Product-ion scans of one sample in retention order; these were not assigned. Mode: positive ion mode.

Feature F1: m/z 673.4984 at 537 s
mz,intensity
193.174,61
221.154,59
297.212,60
335.182,105
335.211,79
377.333,63
670.439,64
671.438,116
671.484,126
673.497,999

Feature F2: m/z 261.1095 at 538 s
mz,intensity
163.078,155
261.106,999

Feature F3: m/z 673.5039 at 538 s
mz,intensity
221.128,630
289.258,727
297.243,582
309.279,630
355.196,795
377.339,737
391.221,999
393.277,698
419.251,582
627.512,650

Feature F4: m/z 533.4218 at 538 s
mz,intensity
123.116,198
151.152,216
165.132,183
223.104,194
234.142,242
248.119,205
277.214,597
279.218,224
531.382,432
533.420,999

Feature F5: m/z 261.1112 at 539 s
mz,intensity
261.068,106
261.105,999
261.319,53

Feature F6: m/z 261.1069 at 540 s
mz,intensity
138.997,143
207.072,121
210.890,155
261.104,999

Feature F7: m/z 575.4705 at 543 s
mz,intensity
124.089,401
136.121,341
261.221,392
277.199,495
277.227,364
295.229,999
296.265,443
365.129,364
573.424,654
573.456,794

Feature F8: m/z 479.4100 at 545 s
mz,intensity
95.085,186
119.088,128
149.128,161
161.135,345
179.143,999
197.156,441
215.128,142
215.165,748
247.239,157
265.259,385

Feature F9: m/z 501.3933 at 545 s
mz,intensity
113.128,77
183.092,52
183.150,64
203.137,54
223.185,81
243.180,57
317.243,44
321.196,60
481.394,51
501.398,999

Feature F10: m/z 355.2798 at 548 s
mz,intensity
241.071,55
285.244,188
295.194,236
353.141,212
353.186,202
355.277,999

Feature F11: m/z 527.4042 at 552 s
mz,intensity
89.114,200
245.223,171
262.254,168
283.258,180
488.360,139
509.396,191
525.314,287
525.361,492
525.419,353
527.405,999

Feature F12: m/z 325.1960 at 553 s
mz,intensity
125.119,143
153.069,114
183.127,85
213.048,92
228.233,112
256.260,139
269.097,190
288.158,83
306.061,87
325.197,999

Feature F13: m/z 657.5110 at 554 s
mz,intensity
240.172,117
263.230,100
280.239,115
341.205,93
353.242,95
377.293,96
617.503,103
621.372,95
655.497,370
657.509,999

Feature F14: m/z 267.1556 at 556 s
mz,intensity
155.037,147
215.150,104
267.154,999

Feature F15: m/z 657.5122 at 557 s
mz,intensity
119.089,176
163.108,213
165.132,194
189.154,191
230.138,163
319.216,478
339.225,210
550.466,182
655.450,493
655.493,999

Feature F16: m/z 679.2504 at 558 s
mz,intensity
283.262,156
337.105,730
338.130,154
365.140,999
366.132,243
468.381,121
599.530,130
675.518,179
677.467,328
677.516,879

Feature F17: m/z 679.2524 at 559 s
mz,intensity
228.255,77
337.105,512
338.107,141
365.133,999
366.140,503
367.141,84
676.546,89
677.453,103
677.505,176
677.543,144

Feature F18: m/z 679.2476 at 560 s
mz,intensity
187.153,79
337.054,92
337.105,491
338.091,81
365.093,311
365.136,999
366.134,104
367.144,110
677.487,93
677.542,111

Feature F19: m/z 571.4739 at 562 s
mz,intensity
117.072,107
229.170,125
233.075,86
261.135,84
290.216,125
411.289,130
411.364,999
412.355,300
414.370,100
551.321,97

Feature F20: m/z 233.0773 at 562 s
mz,intensity
229.907,71
233.076,999

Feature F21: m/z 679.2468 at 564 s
mz,intensity
175.118,78
283.261,296
284.266,87
337.098,465
338.110,112
365.068,74
365.137,999
366.140,287
676.540,99
677.511,141

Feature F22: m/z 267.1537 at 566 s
mz,intensity
132.837,52
249.185,119
267.156,999

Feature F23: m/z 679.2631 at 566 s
mz,intensity
283.252,117
337.096,314
338.100,110
339.107,81
365.137,999
366.133,187
676.534,196
676.624,117
677.444,70
677.525,84

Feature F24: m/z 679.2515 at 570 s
mz,intensity
227.224,82
253.279,89
283.261,216
337.100,405
338.115,91
365.132,999
366.136,245
676.562,96
676.600,96
677.550,145

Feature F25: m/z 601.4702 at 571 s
mz,intensity
81.029,211
157.111,202
168.085,178
227.206,191
317.187,172
319.210,999
320.220,383
365.128,286
599.417,388
599.465,613

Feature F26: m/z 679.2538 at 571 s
mz,intensity
283.252,307
337.100,555
339.122,101
365.132,999
366.135,180
399.302,98
676.514,127
676.580,114
677.504,98
677.563,124

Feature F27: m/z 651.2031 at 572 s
mz,intensity
227.122,65
297.231,63
336.389,68
336.837,62
337.104,999
338.104,539
537.858,72
648.478,65
649.544,108
649.578,65

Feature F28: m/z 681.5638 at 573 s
mz,intensity
337.019,90
337.112,256
338.093,77
365.031,78
365.089,351
365.134,902
366.133,303
401.222,113
679.539,192
681.557,999

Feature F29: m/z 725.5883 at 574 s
mz,intensity
113.060,57
189.114,49
244.174,48
313.202,48
317.245,53
329.184,55
379.247,51
573.151,49
723.788,51
725.585,999

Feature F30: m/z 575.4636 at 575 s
mz,intensity
95.057,120
201.126,77
261.110,95
285.030,81
319.220,223
320.231,91
337.106,93
405.386,111
573.477,85
575.466,999

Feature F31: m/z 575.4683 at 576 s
mz,intensity
121.102,314
196.110,372
245.115,275
262.975,280
293.161,266
319.228,999
336.188,280
337.013,241
337.114,681
365.127,352

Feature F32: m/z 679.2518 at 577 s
mz,intensity
109.101,91
283.267,302
337.109,635
338.050,83
365.137,999
366.133,296
367.148,83
676.582,149
677.482,95
677.576,115

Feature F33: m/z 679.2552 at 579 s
mz,intensity
282.198,65
283.265,137
284.262,74
337.077,175
337.106,357
338.114,106
365.131,999
366.140,153
367.151,86
676.573,85

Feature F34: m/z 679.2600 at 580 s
mz,intensity
219.107,91
283.253,170
284.266,132
323.267,132
337.046,145
337.107,654
365.130,999
366.139,313
367.139,97
677.606,91

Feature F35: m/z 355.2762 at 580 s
mz,intensity
157.102,934
279.237,999
287.138,328
338.310,623

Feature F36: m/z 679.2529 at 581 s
mz,intensity
135.087,49
209.157,49
252.236,49
283.232,70
283.266,141
337.103,487
338.110,104
365.137,999
366.132,121
677.511,51

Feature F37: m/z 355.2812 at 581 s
mz,intensity
233.083,179
280.131,72
353.288,201
355.278,999

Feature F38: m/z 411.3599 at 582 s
mz,intensity
135.115,524
139.142,712
159.035,999
159.082,724
164.111,462
177.127,662
277.112,524
391.318,387

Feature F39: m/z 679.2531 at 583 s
mz,intensity
283.268,201
335.830,61
337.105,493
338.109,132
339.103,67
365.066,64
365.135,999
366.127,222
677.413,78
677.591,74

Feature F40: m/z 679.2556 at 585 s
mz,intensity
283.269,186
337.053,140
337.100,403
338.105,175
365.064,81
365.137,999
366.146,245
676.492,63
676.584,89
677.524,105

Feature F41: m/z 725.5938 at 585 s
mz,intensity
115.076,75
214.137,71
221.137,66
245.133,67
255.152,69
283.258,94
323.235,84
619.414,76
723.546,119
725.589,999

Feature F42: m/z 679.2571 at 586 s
mz,intensity
283.262,47
337.063,127
337.106,591
338.080,64
338.115,88
365.135,999
366.143,125
367.140,78
676.626,73
677.543,72

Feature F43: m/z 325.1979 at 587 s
mz,intensity
193.062,47
202.874,51
261.848,68
267.152,33
269.128,74
269.150,36
307.234,64
323.181,47
325.199,999

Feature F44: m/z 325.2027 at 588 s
mz,intensity
152.092,110
236.885,88
239.172,63
261.895,115
300.985,180
325.202,999

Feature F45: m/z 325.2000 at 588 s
mz,intensity
165.154,51
211.069,166
239.029,145
261.907,74
267.144,89
267.168,126
271.160,101
284.908,70
307.255,101
325.198,999

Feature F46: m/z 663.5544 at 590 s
mz,intensity
303.084,86
325.204,153
337.108,114
365.147,109
366.148,133
445.257,84
607.458,94
661.429,105
661.508,181
663.554,999

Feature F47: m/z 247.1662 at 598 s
mz,intensity
107.062,71
124.013,76
124.087,999
125.088,80
177.897,80
189.960,91
206.896,68
213.879,77
228.240,61
247.163,510

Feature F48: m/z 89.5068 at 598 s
mz,intensity
77.994,121
79.015,153
87.005,999

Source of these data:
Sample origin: Homo sapiens
Instrument: maXis
Clinical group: deceased
Method: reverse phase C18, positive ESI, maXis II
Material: skin swab
Treatment: decomposition of donor body outdoors
Extract: 80% methanol
Project: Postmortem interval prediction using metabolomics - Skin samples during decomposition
